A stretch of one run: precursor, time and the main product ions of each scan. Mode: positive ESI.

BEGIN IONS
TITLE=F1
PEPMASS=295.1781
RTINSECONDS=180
121.0392 100
139.0503 73
140.0547 34
161.0621 25
219.2164 25
225.0912 28
249.1641 35
268.0685 28
277.1552 56
293.1406 43
END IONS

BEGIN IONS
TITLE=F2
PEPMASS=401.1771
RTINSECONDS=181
167.0677 9
185.1127 15
211.0938 100
212.0963 8
217.0868 10
239.0895 16
330.1080 7
383.1616 10
399.1898 10
401.1749 9
END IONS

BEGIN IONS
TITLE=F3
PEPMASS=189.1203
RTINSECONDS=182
97.1013 12
107.0856 13
111.0824 4
125.0958 100
136.0866 6
143.1095 10
149.0971 4
153.0911 16
171.1015 44
172.1035 9
END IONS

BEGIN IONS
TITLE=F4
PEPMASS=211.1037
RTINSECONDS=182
96.8607 33
105.0329 58
109.0656 48
137.0946 50
139.0438 30
149.0591 100
191.1002 42
193.0872 30
195.1280 31
206.0801 34
END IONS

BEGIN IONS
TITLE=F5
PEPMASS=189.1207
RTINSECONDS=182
97.1003 24
98.1028 6
107.0854 7
125.0960 100
126.1001 16
143.1054 9
144.1089 7
153.0919 14
171.1020 50
172.1049 10
END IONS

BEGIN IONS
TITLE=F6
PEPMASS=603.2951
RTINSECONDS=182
153.0194 3
191.0398 6
209.0487 26
227.0591 49
228.0634 4
245.0685 39
263.0787 15
415.1634 100
416.1682 21
433.1709 4
END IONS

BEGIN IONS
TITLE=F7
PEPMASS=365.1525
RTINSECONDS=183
151.0751 63
175.0664 63
213.0776 69
243.0973 100
249.1108 77
249.1892 63
251.1328 63
305.1412 66
362.1924 66
363.1781 97
END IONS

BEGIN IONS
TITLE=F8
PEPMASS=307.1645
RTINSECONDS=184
127.1101 79
156.1119 79
161.0369 94
181.0493 73
195.1178 76
204.0756 85
223.1257 79
243.1496 85
276.1700 91
305.1420 100
END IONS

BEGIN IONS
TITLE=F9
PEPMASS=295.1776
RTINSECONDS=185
93.0462 6
121.0394 28
139.1086 9
157.1238 11
193.1617 8
201.0869 8
208.0858 7
219.1090 8
277.1543 100
278.1585 22
END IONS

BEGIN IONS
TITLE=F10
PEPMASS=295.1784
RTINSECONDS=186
107.0527 4
121.0394 10
121.1052 4
176.0780 4
190.0817 4
237.2190 5
256.1486 5
277.1547 100
278.1582 23
279.1602 6
END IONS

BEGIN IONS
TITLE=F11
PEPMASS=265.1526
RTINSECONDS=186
95.0609 49
115.0542 49
117.0694 100
207.1432 86
209.1131 84
209.2002 53
223.1390 61
231.1388 53
249.1521 67
263.1241 88
END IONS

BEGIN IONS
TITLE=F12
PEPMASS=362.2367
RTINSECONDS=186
105.0338 35
123.1192 14
163.0750 100
164.0793 19
251.2041 17
326.2321 53
327.2396 14
343.1505 14
344.2416 15
360.2371 19
END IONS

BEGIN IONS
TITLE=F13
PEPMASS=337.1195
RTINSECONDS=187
150.0625 33
153.0685 30
199.0507 31
216.1097 32
229.0751 36
267.1413 31
292.0918 31
312.1167 35
334.7053 35
335.1826 100
END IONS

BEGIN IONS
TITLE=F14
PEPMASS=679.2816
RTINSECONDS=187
105.0685 7
121.0658 6
337.1042 50
338.1069 25
365.1352 100
366.1363 20
367.1379 14
392.2365 6
435.1897 7
644.2217 6
END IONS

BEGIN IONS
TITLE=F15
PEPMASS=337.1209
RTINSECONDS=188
191.1029 23
192.1028 24
209.1151 31
211.1084 24
217.1135 26
227.1365 24
229.0751 28
284.1505 37
322.1729 28
335.1801 100
END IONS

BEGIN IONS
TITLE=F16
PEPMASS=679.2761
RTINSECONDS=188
181.0502 11
203.1193 7
252.0820 6
315.1133 6
337.1058 58
338.1055 7
365.1358 100
365.1864 8
366.1381 32
677.2520 7
END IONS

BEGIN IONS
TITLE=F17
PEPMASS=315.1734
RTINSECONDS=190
103.0533 12
105.0344 35
105.0689 14
106.0348 8
107.0491 84
133.0645 76
149.0597 100
150.0641 20
191.1048 11
295.1311 8
END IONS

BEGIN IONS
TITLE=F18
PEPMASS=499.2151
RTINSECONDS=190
133.0696 61
173.0936 59
220.1005 64
323.0445 61
337.1069 100
339.1143 84
477.7864 59
496.2022 80
496.7024 59
497.2675 64
END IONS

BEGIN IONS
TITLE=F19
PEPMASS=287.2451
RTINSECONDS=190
107.0493 9
113.0175 8
183.9907 8
184.1686 100
184.2119 9
185.1779 28
196.0521 10
197.1282 8
211.0941 8
285.2779 8
END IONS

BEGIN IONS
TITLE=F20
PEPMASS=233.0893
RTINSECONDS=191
147.9848 17
157.0873 31
160.0317 18
167.1008 19
171.0669 17
173.0789 43
174.0996 17
180.0047 23
210.0900 22
217.1081 100
END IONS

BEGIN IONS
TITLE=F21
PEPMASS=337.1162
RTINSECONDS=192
103.0545 41
123.0452 30
251.0415 48
277.1787 33
292.1944 43
293.1907 30
308.1810 29
317.2065 31
335.1441 34
335.1818 100
END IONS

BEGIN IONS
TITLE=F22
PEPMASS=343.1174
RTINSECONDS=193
105.0336 46
116.9985 11
163.0759 100
164.0797 21
181.0510 31
238.0551 14
265.0127 15
313.1118 15
325.0910 27
326.2377 12
END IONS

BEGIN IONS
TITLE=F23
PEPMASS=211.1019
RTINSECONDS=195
105.0335 60
106.0360 9
113.0603 4
115.0538 3
133.0971 3
149.0597 100
150.0632 14
187.0565 3
191.0727 4
201.0972 3
END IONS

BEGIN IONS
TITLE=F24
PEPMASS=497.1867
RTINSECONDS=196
125.0599 11
151.0387 100
152.0434 21
153.0543 20
169.0504 21
185.0804 39
295.0810 17
313.0900 32
314.0946 11
337.1046 10
END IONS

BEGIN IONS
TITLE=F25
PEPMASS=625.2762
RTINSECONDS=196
110.0295 17
181.0510 100
199.0607 23
265.1459 34
266.1470 14
277.1775 13
309.1630 14
325.1009 15
343.1015 35
344.1058 15
END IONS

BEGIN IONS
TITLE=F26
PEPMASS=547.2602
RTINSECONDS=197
138.0583 13
178.1154 13
195.1148 14
231.0958 20
233.0702 26
241.1753 13
262.1212 14
337.1035 100
390.1820 16
526.9908 19
END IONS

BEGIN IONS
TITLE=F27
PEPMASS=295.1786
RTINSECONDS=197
93.0452 7
121.0397 15
123.0428 8
139.1140 7
259.1469 8
277.1538 100
278.1565 27
279.1598 7
280.2456 6
293.1291 9
END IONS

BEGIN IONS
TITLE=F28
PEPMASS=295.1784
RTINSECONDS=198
95.0880 5
121.0387 19
122.0423 4
153.0906 5
241.1444 4
257.2444 6
259.1452 9
277.1542 100
278.1553 25
279.1606 4
END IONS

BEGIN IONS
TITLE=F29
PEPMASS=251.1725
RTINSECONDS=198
91.0257 67
119.0867 100
135.0009 70
153.1275 70
156.9028 82
163.1124 73
179.0853 73
228.0980 79
234.1071 88
235.0898 76
END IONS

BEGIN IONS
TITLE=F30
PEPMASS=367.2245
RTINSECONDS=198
121.0373 4
215.0819 3
251.1223 13
252.1956 3
253.1026 3
309.1659 6
310.1685 4
331.1931 4
365.1351 100
365.1936 10
END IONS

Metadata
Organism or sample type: Homo sapiens
MS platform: maXis
Preparation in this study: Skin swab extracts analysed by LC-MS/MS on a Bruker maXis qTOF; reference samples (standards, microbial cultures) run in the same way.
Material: skin swab
Dataset: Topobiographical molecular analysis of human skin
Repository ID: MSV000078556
